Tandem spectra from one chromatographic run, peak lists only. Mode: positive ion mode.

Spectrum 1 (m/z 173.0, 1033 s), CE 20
{"ms2": {"70.1": 100, "71.1": 3, "71.1": 3, "72.1": 6, "91.0": 6, "105.0": 5, "112.1": 3, "116.1": 25, "130.1": 13, "158.1": 5}}

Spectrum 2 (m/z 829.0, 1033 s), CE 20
{"ms2": {"255.0": 13, "269.0": 51, "351.0": 28, "419.0": 30, "433.0": 81, "501.0": 81, "515.0": 100, "583.0": 20, "597.0": 22, "665.0": 43, "679.0": 19, "747.0": 13, "829.0": 59}}

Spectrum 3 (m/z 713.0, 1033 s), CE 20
{"ms2": {"105.0": 9, "187.0": 17, "219.1": 9, "255.0": 21, "269.0": 100, "351.0": 14, "383.1": 24, "419.0": 19, "433.0": 95, "434.0": 11, "501.0": 29, "515.0": 67, "547.1": 14, "583.0": 13, "597.0": 19, "665.0": 9, "679.0": 9}}

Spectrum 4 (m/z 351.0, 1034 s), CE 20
{"ms2": {"105.0": 100, "106.0": 2, "187.0": 52, "188.0": 2, "269.0": 18, "270.0": 1}}

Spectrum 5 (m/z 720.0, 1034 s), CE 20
{"ms2": {"105.0": 8, "187.0": 14, "269.0": 100, "351.0": 19, "433.0": 99, "434.0": 11, "515.0": 99, "516.0": 15, "597.0": 26, "679.0": 20, "680.0": 7}}

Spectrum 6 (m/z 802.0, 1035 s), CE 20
{"ms2": {"187.0": 12, "269.0": 59, "270.0": 9, "351.0": 14, "433.0": 85, "434.0": 12, "515.0": 100, "516.0": 15, "597.0": 37, "679.0": 29, "761.0": 16}}

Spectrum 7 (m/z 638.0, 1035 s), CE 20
{"ms2": {"105.0": 17, "187.0": 22, "269.0": 100, "270.0": 8, "351.0": 15, "433.0": 55, "434.0": 6, "515.0": 47, "516.0": 9, "597.0": 15, "598.0": 3}}

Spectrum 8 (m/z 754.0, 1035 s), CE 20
{"ms2": {"105.0": 8, "187.0": 16, "255.0": 12, "269.0": 100, "270.0": 8, "351.0": 24, "419.0": 14, "433.0": 79, "434.0": 9, "501.0": 36, "515.0": 78, "516.0": 10, "583.0": 9, "597.0": 20, "665.0": 13, "679.0": 15, "747.0": 8}}

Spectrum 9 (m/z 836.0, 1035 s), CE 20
{"ms2": {"269.0": 68, "351.0": 10, "419.0": 10, "433.0": 81, "501.0": 29, "515.0": 100, "516.0": 12, "583.0": 15, "597.0": 30, "665.0": 17, "679.0": 36, "761.0": 14, "829.0": 15}}

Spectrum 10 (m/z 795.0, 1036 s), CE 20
{"ms2": {"187.0": 12, "269.0": 57, "351.0": 12, "419.0": 16, "433.0": 68, "434.0": 9, "501.0": 28, "515.0": 100, "516.0": 13, "583.0": 11, "597.0": 26, "665.0": 11, "679.0": 14, "747.0": 10}}

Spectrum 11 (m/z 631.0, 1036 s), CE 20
{"ms2": {"105.0": 16, "187.0": 23, "219.1": 8, "255.0": 14, "269.0": 100, "270.0": 6, "351.0": 12, "383.1": 13, "419.0": 13, "433.0": 45, "434.0": 6, "465.1": 4, "501.0": 16, "515.0": 29, "516.0": 5, "547.1": 6, "583.0": 6, "597.0": 9, "629.1": 4}}

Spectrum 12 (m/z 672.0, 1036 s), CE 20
{"ms2": {"105.0": 11, "187.0": 18, "255.0": 10, "269.0": 100, "351.0": 14, "419.0": 16, "433.0": 57, "434.0": 10, "501.0": 23, "515.0": 50, "516.0": 8, "583.0": 7, "597.0": 10, "665.0": 8}}

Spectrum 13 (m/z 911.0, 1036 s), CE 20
{"ms2": {"269.0": 38, "419.0": 20, "433.0": 62, "501.0": 54, "515.0": 100, "583.0": 31, "597.0": 36, "665.0": 31, "679.0": 26, "747.0": 21, "761.0": 19, "911.0": 69}}

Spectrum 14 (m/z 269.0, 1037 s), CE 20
{"ms2": {"105.0": 100, "106.0": 5, "123.0": 1, "187.0": 26, "188.0": 1}}

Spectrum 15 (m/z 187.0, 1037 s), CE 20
{"ms2": {"105.0": 100, "106.0": 3, "123.0": 1}}

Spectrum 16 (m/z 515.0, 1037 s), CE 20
{"ms2": {"105.0": 38, "187.0": 64, "188.0": 3, "269.0": 100, "270.0": 7, "271.0": 2, "351.0": 14, "352.0": 1, "433.0": 46, "434.0": 4, "435.0": 1, "515.0": 8}}

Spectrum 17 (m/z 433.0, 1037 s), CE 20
{"ms2": {"105.0": 100, "106.0": 2, "187.0": 64, "188.0": 2, "269.0": 68, "270.0": 4, "351.0": 2, "433.0": 2}}

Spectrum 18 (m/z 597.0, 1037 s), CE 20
{"ms2": {"105.0": 15, "187.0": 33, "188.0": 2, "269.0": 100, "270.0": 7, "271.0": 1, "351.0": 7, "433.0": 45, "434.0": 6, "435.0": 1, "515.0": 38, "516.0": 5, "517.0": 1, "597.0": 6}}

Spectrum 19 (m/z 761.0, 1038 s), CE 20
{"ms2": {"105.0": 3, "187.0": 8, "269.0": 72, "270.0": 5, "351.0": 17, "352.0": 1, "433.0": 100, "434.0": 10, "435.0": 2, "515.0": 83, "516.0": 11, "517.0": 4, "597.0": 58, "598.0": 10, "599.0": 2, "679.0": 20, "680.0": 3, "681.0": 1, "761.0": 26}}

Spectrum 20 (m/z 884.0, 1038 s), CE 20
{"ms2": {"269.0": 37, "433.0": 64, "434.0": 9, "515.0": 100, "516.0": 17, "597.0": 36, "598.0": 10, "679.0": 43, "761.0": 29, "843.0": 24}}

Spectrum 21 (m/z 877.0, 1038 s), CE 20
{"ms2": {"269.0": 41, "351.0": 12, "433.0": 61, "434.0": 13, "501.0": 27, "515.0": 100, "516.0": 12, "583.0": 14, "597.0": 26, "665.0": 11, "679.0": 31, "747.0": 13, "761.0": 20, "829.0": 13, "843.0": 15}}

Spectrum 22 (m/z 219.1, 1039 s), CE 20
{"ms2": {"105.0": 49, "159.1": 50, "177.1": 35, "219.1": 100}}

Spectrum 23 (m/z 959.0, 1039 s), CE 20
{"ms2": {"269.0": 34, "433.0": 64, "501.0": 25, "515.0": 100, "516.0": 21, "597.0": 43, "665.0": 19, "679.0": 36, "761.0": 22, "761.0": 23, "843.0": 25, "911.0": 19}}

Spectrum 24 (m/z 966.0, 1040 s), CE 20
{"ms2": {"269.0": 27, "433.0": 59, "515.0": 100, "516.0": 14, "597.0": 40, "679.0": 57, "761.0": 34, "843.0": 39, "925.0": 26}}

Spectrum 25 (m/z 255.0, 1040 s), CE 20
{"ms2": {"91.0": 26, "105.0": 100, "106.0": 2, "173.0": 3, "187.0": 4}}

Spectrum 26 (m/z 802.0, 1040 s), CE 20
{"ms2": {"187.0": 8, "269.0": 54, "270.0": 4, "351.0": 13, "433.0": 77, "434.0": 9, "515.0": 100, "516.0": 16, "517.0": 5, "597.0": 37, "598.0": 6, "679.0": 27, "680.0": 4, "761.0": 15, "762.0": 5}}

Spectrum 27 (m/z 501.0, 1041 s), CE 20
{"ms2": {"91.0": 4, "105.0": 70, "173.0": 13, "187.0": 97, "188.0": 4, "255.0": 46, "269.0": 100, "270.0": 7, "337.0": 6, "351.0": 10, "419.0": 35, "420.0": 3, "433.0": 23, "434.0": 3, "501.0": 6}}

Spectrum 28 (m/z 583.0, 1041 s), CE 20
{"ms2": {"105.0": 20, "173.0": 5, "187.0": 36, "255.0": 32, "269.0": 100, "270.0": 7, "271.0": 3, "337.0": 3, "351.0": 5, "419.0": 31, "420.0": 3, "433.0": 26, "434.0": 4, "501.0": 27, "502.0": 5, "515.0": 12, "583.0": 4}}

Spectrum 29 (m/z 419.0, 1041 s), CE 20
{"ms2": {"91.0": 9, "105.0": 100, "106.0": 3, "173.0": 10, "187.0": 43, "188.0": 3, "255.0": 23, "256.0": 1, "269.0": 36, "270.0": 2}}

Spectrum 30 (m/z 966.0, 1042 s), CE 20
{"ms2": {"269.0": 32, "433.0": 56, "515.0": 100, "516.0": 18, "597.0": 39, "679.0": 44, "680.0": 11, "761.0": 36, "843.0": 51, "925.0": 26}}

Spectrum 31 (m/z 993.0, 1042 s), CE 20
{"ms2": {"269.0": 20, "433.0": 42, "501.0": 32, "515.0": 100, "597.0": 41, "665.0": 53, "679.0": 49, "747.0": 25, "761.0": 23, "829.0": 48, "843.0": 26, "993.0": 93}}

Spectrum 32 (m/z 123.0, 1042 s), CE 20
{"ms2": {"81.0": 100}}

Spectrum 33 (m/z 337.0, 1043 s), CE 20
{"ms2": {"91.0": 13, "105.0": 100, "106.0": 3, "173.0": 11, "187.0": 26, "255.0": 14, "269.0": 9}}

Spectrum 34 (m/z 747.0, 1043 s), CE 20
{"ms2": {"187.0": 10, "255.0": 19, "269.0": 100, "270.0": 7, "337.0": 8, "351.0": 17, "419.0": 44, "420.0": 6, "433.0": 84, "434.0": 13, "501.0": 54, "515.0": 60, "516.0": 8, "583.0": 44, "584.0": 11, "597.0": 30, "665.0": 24, "679.0": 7, "747.0": 35}}

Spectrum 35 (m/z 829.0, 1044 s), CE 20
{"ms2": {"255.0": 8, "269.0": 35, "351.0": 13, "419.0": 28, "433.0": 59, "434.0": 9, "501.0": 61, "502.0": 10, "515.0": 100, "516.0": 14, "583.0": 12, "597.0": 13, "665.0": 26, "666.0": 8, "679.0": 18, "747.0": 12, "829.0": 39}}

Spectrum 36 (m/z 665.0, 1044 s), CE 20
{"ms2": {"105.0": 10, "187.0": 15, "255.0": 27, "269.0": 100, "270.0": 5, "337.0": 6, "351.0": 15, "419.0": 28, "433.0": 37, "434.0": 4, "501.0": 62, "502.0": 8, "515.0": 46, "516.0": 6, "583.0": 10, "665.0": 23}}

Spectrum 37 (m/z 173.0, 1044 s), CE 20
{"ms2": {"70.1": 100, "91.0": 27, "105.0": 55, "116.1": 28, "130.1": 14}}

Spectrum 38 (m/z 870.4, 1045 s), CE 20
{"ms2": {"269.0": 54, "351.0": 11, "433.0": 53, "501.0": 23, "515.0": 100, "516.0": 14, "597.0": 32, "679.0": 31, "761.0": 20, "843.0": 17}}

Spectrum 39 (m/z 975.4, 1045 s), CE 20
{"ms2": {"269.0": 65, "433.0": 78, "515.0": 100, "597.0": 48, "679.0": 46, "761.0": 30, "843.0": 35}}

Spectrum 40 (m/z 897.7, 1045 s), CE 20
{"ms2": {"269.0": 38, "433.0": 56, "515.0": 100, "597.0": 33, "679.0": 40, "761.0": 22, "843.0": 25}}

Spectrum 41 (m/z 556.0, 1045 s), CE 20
{"ms2": {"105.0": 40, "187.0": 51, "188.0": 3, "269.0": 100, "270.0": 6, "271.0": 1, "351.0": 9, "433.0": 36, "434.0": 4, "435.0": 1, "515.0": 35, "516.0": 4, "517.0": 1}}

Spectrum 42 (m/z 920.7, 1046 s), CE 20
{"ms2": {"187.0": 3, "269.0": 28, "351.0": 7, "433.0": 46, "434.0": 4, "501.0": 6, "515.0": 100, "516.0": 13, "583.0": 4, "597.0": 47, "598.0": 5, "665.0": 4, "679.0": 39, "680.0": 8, "747.0": 3, "761.0": 29, "762.0": 3, "829.0": 6, "843.0": 25, "844.0": 6, "911.0": 3}}

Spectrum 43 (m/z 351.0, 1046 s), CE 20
{"ms2": {"105.0": 100, "106.0": 2, "187.0": 49, "188.0": 3, "269.0": 23, "270.0": 1}}

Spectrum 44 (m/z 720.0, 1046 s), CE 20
{"ms2": {"105.0": 9, "187.0": 20, "269.0": 97, "270.0": 8, "271.0": 2, "351.0": 17, "433.0": 96, "434.0": 10, "435.0": 3, "515.0": 100, "516.0": 15, "517.0": 4, "597.0": 26, "598.0": 5, "679.0": 18, "680.0": 3, "681.0": 2}}

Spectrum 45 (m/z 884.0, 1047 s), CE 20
{"ms2": {"269.0": 33, "351.0": 7, "433.0": 59, "434.0": 6, "515.0": 100, "516.0": 19, "597.0": 37, "598.0": 7, "679.0": 39, "680.0": 7, "681.0": 3, "761.0": 34, "762.0": 6, "843.0": 29, "844.0": 6}}

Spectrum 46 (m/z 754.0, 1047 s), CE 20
{"ms2": {"105.0": 6, "187.0": 16, "255.0": 10, "269.0": 90, "270.0": 5, "351.0": 15, "419.0": 17, "433.0": 82, "434.0": 10, "501.0": 30, "502.0": 4, "515.0": 100, "516.0": 13, "517.0": 5, "583.0": 10, "597.0": 27, "598.0": 6, "665.0": 10, "679.0": 15, "680.0": 6, "747.0": 6}}

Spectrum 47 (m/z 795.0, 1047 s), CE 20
{"ms2": {"255.0": 9, "269.0": 68, "351.0": 13, "419.0": 17, "433.0": 77, "434.0": 12, "501.0": 35, "502.0": 6, "515.0": 100, "516.0": 15, "583.0": 18, "597.0": 29, "665.0": 13, "679.0": 24, "747.0": 9, "761.0": 11}}

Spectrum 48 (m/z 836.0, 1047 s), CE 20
{"ms2": {"187.0": 6, "255.0": 5, "269.0": 61, "351.0": 12, "419.0": 11, "433.0": 67, "434.0": 7, "501.0": 26, "515.0": 100, "516.0": 17, "583.0": 9, "597.0": 22, "598.0": 6, "665.0": 16, "679.0": 28, "680.0": 6, "747.0": 9, "761.0": 17, "829.0": 16}}

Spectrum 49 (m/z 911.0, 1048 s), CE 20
{"ms2": {"269.0": 30, "433.0": 73, "501.0": 51, "515.0": 100, "516.0": 17, "583.0": 33, "597.0": 55, "665.0": 27, "679.0": 30, "747.0": 30, "829.0": 29, "911.0": 60}}

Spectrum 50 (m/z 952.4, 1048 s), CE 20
{"ms2": {"269.0": 56, "433.0": 65, "515.0": 100, "516.0": 21, "597.0": 53, "679.0": 50, "761.0": 26, "843.0": 38, "925.0": 20}}

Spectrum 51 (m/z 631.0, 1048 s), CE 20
{"ms2": {"105.0": 21, "187.0": 24, "255.0": 15, "269.0": 100, "270.0": 9, "337.0": 2, "351.0": 14, "383.1": 3, "419.0": 15, "433.0": 52, "434.0": 7, "501.0": 20, "515.0": 41, "516.0": 4, "583.0": 10, "597.0": 11}}

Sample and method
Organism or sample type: Homo sapiens
Instrument: Bruker Impact II QqTOF
Study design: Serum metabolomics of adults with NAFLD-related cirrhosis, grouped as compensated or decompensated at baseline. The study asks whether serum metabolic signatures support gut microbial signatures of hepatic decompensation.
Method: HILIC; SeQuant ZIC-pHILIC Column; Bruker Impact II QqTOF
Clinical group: compensated NAFLD-related cirrhosis
Material: serum
Sample: chromatography: HILIC; SeQuant ZIC-pHILIC Column
Title: Cirrhosis-related metabolomics study
